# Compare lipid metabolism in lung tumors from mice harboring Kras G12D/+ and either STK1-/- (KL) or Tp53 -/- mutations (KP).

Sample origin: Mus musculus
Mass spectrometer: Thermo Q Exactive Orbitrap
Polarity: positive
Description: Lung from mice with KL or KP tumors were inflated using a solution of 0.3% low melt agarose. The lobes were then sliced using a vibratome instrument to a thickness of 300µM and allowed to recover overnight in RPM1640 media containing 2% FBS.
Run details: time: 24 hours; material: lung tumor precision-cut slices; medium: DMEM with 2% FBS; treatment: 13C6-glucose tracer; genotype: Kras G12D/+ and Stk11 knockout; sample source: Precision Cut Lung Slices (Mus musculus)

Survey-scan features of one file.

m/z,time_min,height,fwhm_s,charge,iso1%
1024.677,11.15,4.9e6,5,1,54
596.582,11.15,3.8e6,5,1,27
1229.772,11.15,3.1e6,5,1,59
1042.738,11.15,1.7e6,5,1,40
776.592,11.15,1.1e6,5,-,-
794.533,11.15,9.8e5,8,-,-
1504.076,11.15,5.4e6,5,1,80
586.548,11.15,4.4e6,6,-,-
587.552,11.15,2.8e6,7,-,-
1382.020,11.15,2.1e6,7,1,72
1520.038,11.15,1.3e6,4,1,76
659.511,11.15,1.3e6,7,1,51
604.609,11.15,1.1e6,6,-,-
1405.072,11.15,1.1e6,6,1,77
592.568,11.16,1.0e7,7,1,39
590.562,11.16,9.7e6,6,1,48
1459.067,11.16,6.5e6,5,1,72
1515.081,11.16,5.5e6,4,1,64
771.514,11.16,5.4e6,8,1,57
727.597,11.16,4.2e6,6,1,55
782.611,11.16,3.4e6,6,1,57
780.605,11.16,2.8e6,6,1,64
731.612,11.16,2.5e6,6,1,34
786.624,11.16,2.4e6,6,-,-
584.541,11.16,2.4e6,6,-,-
1466.090,11.16,2.3e6,6,1,100
679.448,11.16,2.3e6,4,1,50
1514.110,11.16,1.4e6,4,-,-
1472.108,11.16,1.3e6,5,1,66
828.574,11.16,1.1e6,6,-,-
600.596,11.16,1.1e6,4,-,-
589.558,11.17,4.1e6,7,-,-
1612.088,11.17,1.7e6,6,1,73
778.597,11.17,1.7e6,6,1,70
775.587,11.17,1.5e6,6,-,-
761.572,11.17,1.1e6,6,-,-
713.509,11.17,1.0e6,3,-,-
722.581,11.18,3.5e6,7,-,-
723.584,11.18,3.3e6,8,1,66
769.597,11.18,1.1e6,7,-,-
771.576,11.19,1.8e6,5,-,-
1471.108,11.19,1.7e6,5,-,-
730.609,11.19,1.6e6,6,-,-
1511.053,11.19,1.5e6,4,1,95
770.532,11.19,1.4e6,14,1,44
763.579,11.19,1.3e6,6,-,-
936.626,11.19,9.5e5,5,-,-
1419.074,11.20,2.6e6,5,1,78
677.559,11.21,6.8e6,6,1,43
726.503,11.21,6.6e6,7,1,42
1417.067,11.21,1.7e6,5,1,93
897.621,11.21,9.2e5,4,-,-
1660.088,11.22,2.8e6,3,1,91
565.518,11.22,2.1e6,5,1,36
538.519,11.22,1.2e6,9,-,-
847.569,11.22,1.0e6,4,-,-
772.547,11.22,1.0e6,7,-,-
914.573,11.22,4.5e6,5,1,37
777.573,11.22,1.3e6,6,-,-
764.581,11.22,1.2e6,9,-,-
654.544,11.23,8.5e6,8,1,40
662.475,11.23,4.5e6,7,1,41
830.553,11.23,2.7e6,8,-,-
774.564,11.23,2.0e6,7,1,48
1615.081,11.23,1.3e6,8,-,-
665.485,11.23,1.3e6,5,-,-
1595.092,11.23,9.3e5,4,-,-
732.534,11.24,8.3e6,2,-,-
1432.036,11.24,8.1e6,5,1,84
806.553,11.24,5.4e6,8,-,-
1477.047,11.24,3.8e6,4,1,78
1591.078,11.24,1.7e6,5,1,98
855.559,11.24,1.3e6,7,1,65
633.554,11.25,2.7e6,6,1,27
1636.088,11.25,2.6e6,5,1,112
734.568,11.25,2.0e6,4,1,46
765.535,11.25,1.7e6,12,-,-
583.323,11.25,1.3e6,6,-,-
828.764,11.25,1.1e6,16,-,-
688.527,11.25,1.1e6,11,-,-
809.562,11.25,1.0e6,7,-,-
1649.084,11.25,1.0e6,8,-,-
852.553,11.26,4.8e6,4,1,54
866.573,11.26,4.0e6,7,1,56
745.578,11.26,2.7e6,4,1,24
737.551,11.26,2.5e6,5,-,-
639.575,11.26,1.9e6,5,-,-
837.794,11.26,1.5e6,5,-,-
1616.083,11.26,1.4e6,6,-,-
902.613,11.26,1.2e6,5,1,82
933.546,11.26,1.1e6,6,1,60
827.663,11.26,1.1e6,4,-,-
635.561,11.26,1.0e6,6,-,-
741.564,11.27,4.7e6,4,1,49
883.600,11.27,4.6e6,5,1,41
1479.060,11.27,4.4e6,6,1,92
739.557,11.27,3.8e6,4,-,-
740.562,11.27,3.2e6,4,-,-
1774.120,11.27,2.9e6,5,1,138
640.577,11.27,2.3e6,5,1,61
642.585,11.27,2.1e6,5,-,-
1662.100,11.27,1.9e6,7,1,85
913.620,11.27,1.7e6,6,1,87
736.547,11.27,1.7e6,3,-,-
638.571,11.27,1.6e6,4,-,-
1750.120,11.27,1.5e6,5,1,104
896.594,11.27,1.4e6,7,1,80
637.567,11.27,1.4e6,8,-,-
643.588,11.27,1.4e6,8,-,-
1527.063,11.27,1.4e6,7,-,-
918.638,11.27,1.3e6,5,-,-
1594.089,11.27,1.1e6,5,-,-
1791.147,11.27,9.8e5,3,1,111
693.600,11.28,6.6e6,4,1,37
620.565,11.28,4.9e6,5,1,36
909.545,11.28,3.3e6,6,1,48
1503.063,11.28,2.9e6,4,-,-
809.605,11.28,2.6e6,5,1,58
1456.036,11.28,2.6e6,3,-,-
738.553,11.28,2.6e6,4,-,-
644.591,11.28,2.2e6,6,-,-
750.504,11.28,1.4e6,5,-,-
832.778,11.28,1.4e6,20,-,-
899.603,11.28,1.3e6,3,1,90
900.782,11.29,1.6e6,6,-,-
831.559,11.29,1.6e6,8,1,49
822.562,11.29,1.6e6,5,-,-
919.640,11.29,1.5e6,6,1,67
1506.048,11.29,1.4e6,3,1,115
917.634,11.29,1.3e6,5,-,-
809.515,11.29,1.0e6,6,-,-
649.400,11.29,1.0e6,6,-,-
828.553,11.29,4.4e6,6,1,57
787.566,11.29,3.3e6,4,1,77
675.589,11.29,2.8e6,5,-,-
1664.108,11.29,9.3e5,6,1,95
1458.052,11.30,8.4e6,6,1,83
698.541,11.30,4.3e6,6,-,-
789.572,11.30,3.9e6,4,1,59
1482.051,11.30,3.2e6,5,1,80
785.560,11.30,2.3e6,5,-,-
786.563,11.30,2.3e6,6,-,-
1396.037,11.30,1.4e6,4,1,119
1620.103,11.30,1.1e6,7,-,-
1528.066,11.30,1.0e6,12,-,-
1699.099,11.30,1.0e6,6,-,-
766.538,11.31,3.7e6,5,1,41
727.576,11.31,3.3e6,6,-,-
1617.094,11.31,2.0e6,6,1,87
686.476,11.31,1.7e6,5,-,-
1470.052,11.31,1.6e6,4,1,77
1420.037,11.31,1.2e6,4,1,75
800.519,11.31,1.1e6,5,1,60
703.559,11.32,6.7e6,4,-,-
700.549,11.32,5.9e6,5,-,-
705.565,11.32,5.9e6,5,1,50
707.572,11.32,4.6e6,5,1,48
846.594,11.32,3.7e6,5,1,57
712.589,11.32,1.1e6,5,-,-
1422.052,11.33,9.8e6,5,1,89
1434.051,11.33,9.7e6,9,1,93
1508.066,11.33,9.0e6,5,1,93
823.547,11.33,7.0e6,6,1,47
699.546,11.33,5.2e6,4,-,-
844.614,11.33,2.9e6,5,1,41
1438.066,11.33,2.6e6,5,-,-
1446.053,11.33,2.1e6,6,1,101
1533.075,11.33,1.8e6,4,-,-
874.664,11.33,1.7e6,4,-,-
775.573,11.33,1.7e6,4,-,-
713.592,11.33,1.5e6,4,-,-
714.505,11.33,1.5e6,5,-,-
1700.103,11.33,1.4e6,6,-,-
711.587,11.33,1.3e6,6,-,-
715.600,11.33,1.3e6,5,1,71
806.574,11.33,1.1e6,4,-,-
1611.083,11.33,1.1e6,6,-,-
608.550,11.34,3.2e6,12,1,38
764.571,11.34,3.1e6,5,-,-
1553.077,11.34,2.3e6,5,1,99
776.520,11.34,1.7e6,7,-,-
805.572,11.34,1.3e6,5,-,-
520.508,11.34,1.2e6,6,-,-
841.559,11.34,1.1e6,13,1,73
614.571,11.34,9.8e5,5,-,-
662.511,11.35,5.4e6,6,1,39
822.594,11.35,4.4e6,5,1,41
762.563,11.35,3.3e6,6,-,-
618.584,11.35,1.8e6,7,-,-
616.578,11.35,1.4e6,7,1,55
1566.073,11.35,1.3e6,9,-,-
873.620,11.35,9.3e5,3,-,-
531.407,11.35,6.6e6,6,1,36
765.574,11.35,6.2e6,5,1,47
819.583,11.35,3.9e6,6,1,51
769.588,11.35,3.3e6,4,1,27
737.560,11.36,1.0e7,5,-,-
799.547,11.36,1.0e7,6,1,44
798.594,11.36,6.9e6,6,1,36
1505.077,11.36,5.7e6,7,1,80
763.567,11.36,4.1e6,6,-,-
1529.078,11.36,4.0e6,5,1,106
761.561,11.36,3.3e6,6,-,-
1471.104,11.36,2.2e6,5,1,90
802.557,11.36,1.9e6,7,-,-
1490.088,11.36,1.6e6,4,-,-
1543.075,11.36,1.6e6,8,1,75
1587.082,11.36,1.4e6,7,1,90
1468.096,11.36,1.3e6,4,-,-
655.556,11.36,1.1e6,9,-,-
1026.693,11.36,1.1e6,5,-,-
760.511,11.36,1.0e6,6,-,-
1477.123,11.36,9.6e5,5,1,88
1496.110,11.36,9.6e5,5,1,98
738.563,11.37,8.0e6,6,-,-
674.560,11.37,1.9e6,6,-,-
743.541,11.37,1.8e6,15,-,-
782.570,11.37,1.8e6,5,-,-
1567.077,11.37,1.2e6,10,1,67
1612.087,11.37,1.0e6,5,-,-
913.579,11.38,4.4e6,6,-,-
736.490,11.38,3.7e6,6,1,42
838.595,11.38,1.2e6,5,-,-
620.591,11.38,1.1e6,8,-,-
1394.057,11.39,4.4e6,5,1,86
797.530,11.39,1.9e6,12,-,-
1469.099,11.39,1.8e6,7,1,102
933.616,11.39,1.5e6,5,-,-
1542.071,11.39,1.5e6,9,-,-
712.491,11.40,1.1e7,5,1,43
753.574,11.40,5.2e6,4,-,-
738.542,11.40,3.6e6,6,1,26
831.775,11.40,2.0e6,19,-,-
694.479,11.40,1.7e6,5,-,-
677.570,11.40,1.5e6,5,1,60
675.564,11.40,1.4e6,5,-,-
765.614,11.40,1.1e6,3,-,-
820.738,11.41,9.5e6,18,-,-
752.519,11.41,8.0e6,10,1,49
691.501,11.41,4.9e6,6,1,51
715.501,11.41,4.4e6,5,-,-
742.537,11.41,3.9e6,13,-,-
654.554,11.41,3.2e6,8,-,-
791.552,11.41,3.0e6,8,-,-
840.556,11.41,2.5e6,10,-,-
672.553,11.41,2.3e6,5,1,58
668.541,11.41,1.8e6,4,1,52
796.548,11.41,1.7e6,5,1,47
676.566,11.41,1.4e6,5,-,-
526.292,11.41,1.3e6,5,-,-
766.594,11.41,9.5e5,5,-,-
752.726,11.41,9.3e5,14,-,-
814.594,11.42,3.7e6,5,1,59
873.584,11.42,2.6e6,10,1,61
833.782,11.42,1.8e6,19,-,-
1558.083,11.42,1.8e6,5,1,98
834.525,11.42,1.5e6,10,1,54
785.605,11.42,3.4e6,5,1,53
784.584,11.42,2.5e6,5,1,56
656.560,11.42,1.7e6,8,-,-
824.580,11.42,1.6e6,7,-,-
594.544,11.42,1.2e6,5,-,-
817.605,11.42,1.2e6,4,-,-
748.549,11.42,1.2e6,9,-,-
1472.064,11.42,1.1e6,12,1,70
721.522,11.42,9.9e5,4,-,-
596.565,11.43,9.1e6,5,1,45
653.550,11.43,7.3e6,9,-,-
591.534,11.43,4.5e6,6,1,50
613.555,11.43,2.5e6,5,1,44
829.768,11.43,2.3e6,8,-,-
715.574,11.43,2.2e6,5,1,36
1609.103,11.43,2.2e6,5,-,-
835.788,11.43,2.2e6,8,-,-
502.292,11.43,1.2e6,5,-,-
850.558,11.43,9.1e5,7,-,-
1448.067,11.44,9.9e6,5,1,90
821.741,11.44,5.4e6,18,1,41
825.755,11.44,3.7e6,19,1,42
1522.083,11.44,3.2e6,5,1,96
826.535,11.44,2.3e6,5,1,52
790.572,11.44,1.8e6,4,-,-
772.547,11.44,1.8e6,5,1,56
540.534,11.44,1.1e6,7,-,-
725.534,11.44,9.4e5,5,-,-
701.534,11.44,9.3e5,6,-,-
889.579,11.45,5.3e6,5,-,-
842.589,11.45,3.9e6,4,1,47
632.560,11.45,2.0e6,5,1,53
908.612,11.45,1.4e6,4,-,-
892.589,11.45,1.3e6,5,1,57
834.785,11.45,1.0e6,20,-,-
741.542,11.45,1.0e6,4,-,-
763.547,11.45,9.9e5,4,-,-
1510.083,11.46,9.9e6,5,1,90
906.606,11.46,7.1e6,5,-,-
809.570,11.46,3.8e6,6,-,-
1584.098,11.46,3.1e6,5,1,101
1608.099,11.46,1.9e6,6,-,-
825.563,11.46,1.3e6,5,1,69
732.582,11.46,1.3e6,6,-,-
746.533,11.46,1.2e6,7,-,-
836.792,11.46,1.1e6,16,-,-
1560.099,11.47,8.7e6,4,1,92
802.534,11.47,3.0e6,3,1,41
835.621,11.47,2.3e6,4,1,35
729.574,11.47,2.3e6,6,-,-
691.573,11.47,1.7e6,5,1,47
1255.787,11.47,1.6e6,3,1,76
728.571,11.47,1.5e6,5,-,-
733.586,11.47,1.1e6,3,-,-
818.592,11.47,1.1e6,6,-,-
1568.086,11.47,1.1e6,3,-,-
825.583,11.47,9.9e5,8,-,-
714.542,11.47,9.7e5,8,-,-
765.515,11.48,8.1e6,4,1,44
688.527,11.48,5.4e6,5,1,34
1498.083,11.48,5.3e6,4,1,77
646.581,11.48,2.3e6,4,1,58
764.557,11.48,1.5e6,3,1,39
894.599,11.48,1.3e6,5,1,61
738.658,11.48,1.2e6,9,-,-
931.842,11.48,1.2e6,19,-,-
1474.083,11.49,1.0e7,4,1,86
897.583,11.49,2.3e6,5,1,66
1501.093,11.49,2.3e6,4,1,70
830.770,11.49,1.5e6,10,-,-
1634.114,11.49,1.4e6,4,1,111
1596.100,11.49,1.0e6,3,-,-
637.555,11.49,2.6e6,3,1,51
1542.120,11.49,9.9e5,4,-,-
1507.120,11.50,3.1e6,4,1,102
1426.136,11.50,1.5e6,2,1,79
694.601,11.50,1.0e6,3,-,-
741.515,11.51,7.4e6,4,1,39
864.639,11.51,1.6e6,4,1,49
1446.089,11.51,1.6e6,4,1,84
1610.113,11.51,1.4e6,4,1,84
676.490,11.51,1.0e6,5,-,-
711.599,11.52,9.1e6,4,1,45
857.578,11.52,6.2e6,4,1,48
717.620,11.52,6.0e6,4,1,41
712.526,11.52,5.3e6,4,1,45
709.593,11.52,4.7e6,3,1,59
717.514,11.52,3.8e6,4,-,-
681.523,11.52,3.7e6,4,1,33
1393.110,11.52,3.5e6,3,1,88
1557.136,11.52,3.2e6,3,1,119
1441.074,11.52,2.5e6,4,1,76
1582.139,11.52,1.9e6,2,-,-
725.646,11.52,1.9e6,4,1,59
723.640,11.52,1.8e6,3,-,-
1416.175,11.52,1.2e6,2,-,-
779.588,11.52,1.1e6,4,-,-
1431.088,11.52,9.8e5,4,-,-
1533.135,11.53,2.2e6,2,1,80
1560.147,11.53,1.3e6,2,-,-
776.579,11.53,1.2e6,4,-,-
1488.136,11.53,1.0e6,3,-,-
712.723,11.53,9.6e5,3,-,-
792.552,11.54,1.0e7,4,1,54
1417.131,11.54,4.3e6,3,1,101
1414.120,11.54,3.9e6,3,-,-
1416.128,11.54,2.6e6,3,-,-
579.534,11.54,2.3e6,3,-,-
1436.069,11.55,7.6e6,7,1,105
1424.067,11.55,4.7e6,4,1,99
661.527,11.55,3.8e6,5,1,49
1432.181,11.55,3.2e6,3,1,54
1396.073,11.55,3.1e6,4,1,98
1430.175,11.55,2.7e6,3,-,-
1475.127,11.55,1.7e6,3,-,-
762.542,11.55,1.7e6,5,-,-
582.544,11.55,1.6e6,7,-,-
795.602,11.55,9.8e5,7,-,-
1436.196,11.56,1.3e6,3,-,-
833.578,11.56,5.2e6,8,1,47
700.573,11.56,3.7e6,6,-,-
688.581,11.56,2.0e6,4,-,-
1500.133,11.56,1.6e6,8,-,-
1497.121,11.57,2.0e6,5,-,-
1454.207,11.57,1.5e6,4,1,104
1505.146,11.57,1.1e6,4,-,-
1519.070,11.57,9.3e5,5,-,-
1445.178,11.58,3.9e6,5,1,83
1495.114,11.58,2.0e6,6,-,-
1502.139,11.58,1.7e6,8,1,84
697.511,11.58,1.4e6,5,-,-
1499.128,11.59,2.2e6,7,-,-
520.508,11.59,1.3e6,7,-,-
812.522,11.59,1.1e6,5,-,-
1572.112,11.59,9.8e5,3,-,-
1453.203,11.60,1.6e6,5,-,-
1443.170,11.61,7.4e6,5,1,60
1475.086,11.61,2.1e6,5,-,-
882.605,11.61,1.7e6,7,-,-
701.576,11.61,1.4e6,7,-,-
1498.126,11.62,1.5e6,8,-,-
670.479,11.63,2.8e6,5,1,54
715.746,11.63,1.3e6,6,-,-
